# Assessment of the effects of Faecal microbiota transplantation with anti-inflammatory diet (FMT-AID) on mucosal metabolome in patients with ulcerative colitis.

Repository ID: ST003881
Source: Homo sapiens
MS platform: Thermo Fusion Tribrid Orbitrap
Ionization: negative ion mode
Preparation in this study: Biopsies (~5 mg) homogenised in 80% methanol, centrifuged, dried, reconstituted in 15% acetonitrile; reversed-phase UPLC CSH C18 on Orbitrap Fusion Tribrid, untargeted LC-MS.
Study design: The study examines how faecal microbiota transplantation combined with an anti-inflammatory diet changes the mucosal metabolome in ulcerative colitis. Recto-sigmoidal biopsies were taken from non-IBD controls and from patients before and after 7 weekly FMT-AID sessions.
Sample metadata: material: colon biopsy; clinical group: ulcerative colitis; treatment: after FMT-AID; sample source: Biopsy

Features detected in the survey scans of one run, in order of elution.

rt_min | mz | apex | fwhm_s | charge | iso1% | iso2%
1.97 | 246.9351 | 1.7e5 | 7 | - | - | -
1.97 | 302.0515 | 1.4e5 | 11 | - | - | -
1.97 | 108.0204 | 8.9e4 | 11 | - | - | -
1.97 | 325.0425 | 6.0e4 | 7 | - | - | -
1.97 | 270.9762 | 5.3e4 | 13 | - | - | -
1.97 | 248.9322 | 4.9e4 | 7 | - | - | -
1.97 | 210.9581 | 4.6e4 | 9 | - | - | -
1.97 | 303.0604 | 4.1e4 | 9 | - | - | -
1.97 | 408.0273 | 4.0e4 | 9 | - | - | -
1.97 | 126.0309 | 3.6e4 | 468 | - | - | -
1.97 | 296.9571 | 3.5e4 | 7 | - | - | -
1.97 | 247.0940 | 3.1e4 | 18 | - | - | -
1.97 | 397.9985 | 3.1e4 | 7 | - | - | -
1.97 | 248.9941 | 2.5e4 | 9 | - | - | -
1.97 | 298.9579 | 2.4e4 | 7 | - | - | -
1.97 | 314.9611 | 2.1e4 | 9 | - | - | -
1.97 | 191.0308 | 1.8e4 | 11 | - | - | -
2.00 | 219.0139 | 1.7e5 | 14 | - | - | -
2.00 | 227.9609 | 1.4e5 | 21 | - | - | -
2.00 | 238.0258 | 9.7e4 | 13 | - | - | -
2.00 | 324.9898 | 8.3e4 | 14 | - | - | -
2.00 | 367.9282 | 7.7e4 | 18 | - | - | -
2.00 | 370.9957 | 7.6e4 | 14 | - | - | -
2.00 | 369.9252 | 5.6e4 | 18 | - | - | -
2.00 | 204.0339 | 4.8e4 | 13 | - | - | -
2.00 | 327.9981 | 4.4e4 | 11 | - | - | -
2.00 | 331.0922 | 4.0e4 | 9 | - | - | -
2.00 | 360.1537 | 3.4e4 | 20 | - | - | -
2.00 | 240.0229 | 2.8e4 | 11 | - | - | -
2.00 | 235.9189 | 2.4e4 | 21 | - | - | -
2.00 | 191.0152 | 1.6e4 | 25 | - | - | -
2.03 | 383.1236 | 2.5e5 | 11 | 1 | 17 | -
2.03 | 425.0064 | 1.4e5 | 11 | 1 | 16 | -
2.03 | 111.0089 | 1.0e5 | 46 | - | - | -
2.03 | 151.0301 | 1.0e5 | 9 | - | - | -
2.03 | 300.0265 | 6.4e4 | 13 | - | - | -
2.03 | 196.0618 | 5.1e4 | 13 | - | - | -
2.03 | 506.0641 | 4.0e4 | 9 | - | - | -
2.03 | 378.0625 | 3.5e4 | 13 | - | - | -
2.03 | 173.0093 | 2.6e4 | 27 | - | - | -
2.03 | 245.9473 | 2.6e4 | 44 | - | - | -
2.03 | 261.9427 | 2.4e4 | 16 | - | - | -
2.03 | 358.0482 | 2.4e4 | 7 | - | - | -
2.03 | 404.1322 | 2.3e4 | 13 | - | - | -
2.03 | 399.0799 | 2.3e4 | 11 | - | - | -
2.03 | 513.0258 | 2.2e4 | 7 | - | - | -
2.03 | 199.9418 | 2.2e4 | 20 | - | - | -
2.03 | 216.9448 | 2.1e4 | 7 | - | - | -
2.03 | 425.0173 | 1.8e4 | 7 | - | - | -
2.03 | 329.9933 | 1.5e4 | 7 | - | - | -
2.06 | 361.0900 | 2.2e5 | 9 | - | - | -
2.06 | 424.1375 | 1.9e5 | 11 | 1 | 15 | -
2.06 | 306.0692 | 9.5e4 | 14 | - | - | -
2.06 | 133.9918 | 8.9e4 | 30 | - | - | -
2.06 | 327.0245 | 7.8e4 | 14 | - | - | -
2.06 | 443.1086 | 7.3e4 | 11 | - | - | -
2.06 | 523.0547 | 6.9e4 | 13 | - | - | -
2.06 | 322.9894 | 6.6e4 | 11 | - | - | -
2.06 | 306.0671 | 6.6e4 | 13 | - | - | -
2.06 | 243.0689 | 5.8e4 | 13 | - | - | -
2.06 | 316.0423 | 5.7e4 | 14 | - | - | -
2.06 | 289.0782 | 5.4e4 | 13 | - | - | -
2.06 | 456.0850 | 4.3e4 | 11 | - | - | -
2.06 | 310.0255 | 3.9e4 | 11 | - | - | -
2.06 | 325.9978 | 3.7e4 | 13 | - | - | -
2.06 | 130.9442 | 3.6e4 | 27 | - | - | -
2.06 | 275.0532 | 2.9e4 | 11 | - | - | -
2.06 | 265.0451 | 2.9e4 | 13 | - | - | -
2.06 | 333.0326 | 2.8e4 | 13 | - | - | -
2.06 | 201.9972 | 2.7e4 | 9 | - | - | -
2.06 | 271.0578 | 2.5e4 | 63 | - | - | -
2.06 | 306.0723 | 2.4e4 | 16 | - | - | -
2.06 | 185.0070 | 2.2e4 | 9 | - | - | -
2.06 | 388.9885 | 2.1e4 | 11 | - | - | -
2.06 | 462.0417 | 2.1e4 | 7 | - | - | -
2.06 | 280.0371 | 2.0e4 | 11 | - | - | -
2.06 | 375.0156 | 2.0e4 | 13 | - | - | -
2.06 | 209.0570 | 1.9e4 | 9 | - | - | -
2.06 | 264.0289 | 1.7e4 | 9 | - | - | -
2.06 | 383.9914 | 1.7e4 | 9 | - | - | -
2.06 | 495.1194 | 1.5e4 | 7 | - | - | -
2.09 | 188.0567 | 2.0e5 | 27 | 1 | 6 | -
2.09 | 333.0950 | 1.7e5 | 14 | 1 | 14 | -
2.09 | 307.0566 | 1.0e5 | 16 | - | - | -
2.09 | 473.0752 | 7.8e4 | 18 | - | - | -
2.09 | 200.0567 | 6.9e4 | 14 | - | - | -
2.09 | 126.9051 | 6.4e4 | 75 | - | - | -
2.09 | 244.0602 | 6.2e4 | 14 | - | - | -
2.09 | 290.0664 | 4.3e4 | 11 | - | - | -
2.09 | 325.0451 | 3.7e4 | 11 | - | - | -
2.09 | 301.0220 | 3.7e4 | 16 | - | - | -
2.09 | 140.0354 | 3.5e4 | 16 | - | - | -
2.09 | 347.0742 | 3.3e4 | 13 | - | - | -
2.09 | 259.0078 | 3.3e4 | 35 | - | - | -
2.09 | 446.1195 | 3.1e4 | 9 | - | - | -
2.09 | 279.0300 | 3.1e4 | 7 | - | - | -
2.09 | 567.0999 | 2.9e4 | 13 | - | - | -
2.09 | 359.0047 | 2.5e4 | 13 | - | - | -
2.09 | 76.5144 | 2.3e4 | 14 | - | - | -
2.09 | 394.9473 | 2.1e4 | 13 | - | - | -
2.09 | 300.0163 | 1.9e4 | 9 | - | - | -
2.09 | 503.0938 | 1.8e4 | 9 | - | - | -
2.09 | 384.0827 | 1.8e4 | 9 | - | - | -
2.09 | 413.0879 | 1.6e4 | 7 | - | - | -
2.09 | 347.0276 | 1.5e4 | 11 | - | - | -
2.09 | 76.5151 | 1.4e4 | 11 | - | - | -
2.12 | 319.0791 | 1.4e5 | 14 | 1 | 11 | -
2.12 | 357.0563 | 1.0e5 | 14 | - | - | -
2.12 | 243.0570 | 7.1e4 | 9 | - | - | -
2.12 | 243.0551 | 6.6e4 | 11 | - | - | -
2.12 | 110.0249 | 6.6e4 | 14 | - | - | -
2.12 | 306.0504 | 6.5e4 | 16 | - | - | -
2.12 | 377.9571 | 6.1e4 | 16 | - | - | -
2.12 | 289.0591 | 5.4e4 | 14 | - | - | -
2.12 | 269.0594 | 4.9e4 | 16 | - | - | -
2.12 | 289.0610 | 4.9e4 | 9 | - | - | -
2.12 | 331.0794 | 4.4e4 | 14 | - | - | -
2.12 | 166.0180 | 4.0e4 | 68 | - | - | -
2.12 | 540.0450 | 4.0e4 | 11 | - | - | -
2.12 | 243.0528 | 3.2e4 | 13 | - | - | -
2.12 | 279.0325 | 2.2e4 | 11 | - | - | -
2.12 | 279.0309 | 2.1e4 | 14 | - | - | -
2.12 | 259.0578 | 1.9e4 | 11 | - | - | -
2.12 | 82.9541 | 1.8e4 | 18 | - | - | -
2.12 | 243.0744 | 1.8e4 | 7 | - | - | -
2.12 | 72.2669 | 1.6e4 | 9 | - | - | -
2.12 | 317.0632 | 1.5e4 | 9 | - | - | -
2.12 | 363.0220 | 1.4e4 | 9 | - | - | -
2.12 | 490.0661 | 1.2e4 | 9 | - | - | -
2.15 | 387.9859 | 2.3e5 | 14 | - | - | -
2.15 | 75.0086 | 1.7e5 | 117 | - | - | -
2.15 | 359.0744 | 1.5e5 | 14 | 1 | 12 | -
2.15 | 342.9884 | 9.0e4 | 16 | - | - | -
2.15 | 379.0383 | 7.7e4 | 14 | - | - | -
2.15 | 404.9762 | 4.9e4 | 14 | - | - | -
2.15 | 152.0353 | 3.9e4 | 14 | - | - | -
2.15 | 455.9738 | 3.6e4 | 13 | - | - | -
2.15 | 328.0409 | 3.2e4 | 13 | - | - | -
2.15 | 332.0554 | 3.0e4 | 18 | - | - | -
2.15 | 344.9884 | 2.7e4 | 13 | - | - | -
2.15 | 437.9685 | 2.7e4 | 13 | - | - | -
2.15 | 350.0661 | 2.2e4 | 14 | - | - | -
2.15 | 243.0722 | 2.2e4 | 11 | - | - | -
2.15 | 287.9422 | 2.1e4 | 41 | - | - | -
2.15 | 213.0020 | 2.0e4 | 33 | - | - | -
2.15 | 379.9542 | 1.8e4 | 13 | - | - | -
2.15 | 396.0283 | 1.7e4 | 7 | - | - | -
2.15 | 369.0093 | 1.4e4 | 7 | - | - | -
2.15 | 409.0278 | 1.3e4 | 11 | - | - | -
2.18 | 403.9051 | 7.4e4 | 9 | - | - | -
2.18 | 405.9021 | 6.7e4 | 9 | - | - | -
2.18 | 370.9757 | 3.8e4 | 16 | - | - | -
2.18 | 142.9289 | 1.9e4 | 135 | - | - | -
2.18 | 187.9422 | 1.4e4 | 9 | - | - | -
2.24 | 185.9628 | 7.7e4 | 10 | - | - | -
2.24 | 306.9277 | 2.8e4 | 35 | - | - | -
2.24 | 103.0037 | 2.4e4 | 115 | - | - | -
2.27 | 191.9464 | 9.1e4 | 39 | - | - | -
2.27 | 171.0276 | 9.1e4 | 12 | - | - | -
2.27 | 247.9630 | 4.8e4 | 10 | - | - | -
2.27 | 202.9656 | 4.6e4 | 9 | - | - | -
2.27 | 295.0089 | 2.0e4 | 21 | - | - | -
2.27 | 245.1146 | 1.9e4 | 25 | - | - | -
2.27 | 188.0179 | 1.7e4 | 7 | - | - | -
2.27 | 173.0093 | 1.7e4 | 23 | - | - | -
2.27 | 318.0773 | 1.7e4 | 9 | - | - | -
2.30 | 375.0269 | 2.0e5 | 16 | 1 | 12 | -
2.30 | 360.1000 | 1.4e5 | 14 | 1 | 11 | -
2.30 | 161.9137 | 1.1e5 | 26 | - | - | -
2.30 | 412.0620 | 9.6e4 | 14 | 1 | 22 | -
2.30 | 231.0203 | 4.7e4 | 16 | - | - | -
2.30 | 333.0527 | 4.0e4 | 10 | - | - | -
2.30 | 443.0145 | 4.0e4 | 16 | - | - | -
2.30 | 292.0007 | 3.9e4 | 17 | - | - | -
2.30 | 317.0216 | 3.9e4 | 16 | - | - | -
2.30 | 412.0714 | 3.8e4 | 12 | - | - | -
2.30 | 432.0305 | 3.3e4 | 10 | - | - | -
2.30 | 239.0678 | 3.0e4 | 16 | - | - | -
2.30 | 380.0983 | 2.7e4 | 10 | - | - | -
2.30 | 346.9410 | 2.6e4 | 25 | - | - | -
2.30 | 431.0958 | 2.6e4 | 12 | - | - | -
2.30 | 316.1099 | 2.1e4 | 10 | - | - | -
2.30 | 138.9876 | 2.0e4 | 108 | - | - | -
2.30 | 394.9604 | 1.8e4 | 14 | - | - | -
2.30 | 284.0263 | 1.7e4 | 12 | - | - | -
2.30 | 350.0712 | 1.6e4 | 7 | - | - | -
2.30 | 373.0316 | 1.6e4 | 10 | - | - | -
2.30 | 396.0767 | 1.5e4 | 9 | - | - | -
2.30 | 408.0072 | 1.5e4 | 30 | - | - | -
2.30 | 522.9964 | 1.3e4 | 9 | - | - | -
2.30 | 248.0105 | 1.3e4 | 10 | - | - | -
2.30 | 175.0613 | 1.3e4 | 12 | - | - | -
2.30 | 274.0230 | 1.2e4 | 9 | - | - | -
2.30 | 378.9440 | 1.2e4 | 10 | - | - | -
2.33 | 130.0874 | 2.6e5 | 16 | 1 | 5 | -
2.33 | 321.0161 | 2.2e5 | 16 | 1 | 10 | -
2.33 | 276.0181 | 2.0e5 | 16 | 1 | 9 | 50
2.33 | 363.1082 | 1.3e5 | 14 | 1 | 13 | 35
2.33 | 181.9379 | 9.9e4 | 46 | - | - | -
2.33 | 201.9063 | 9.5e4 | 49 | - | - | -
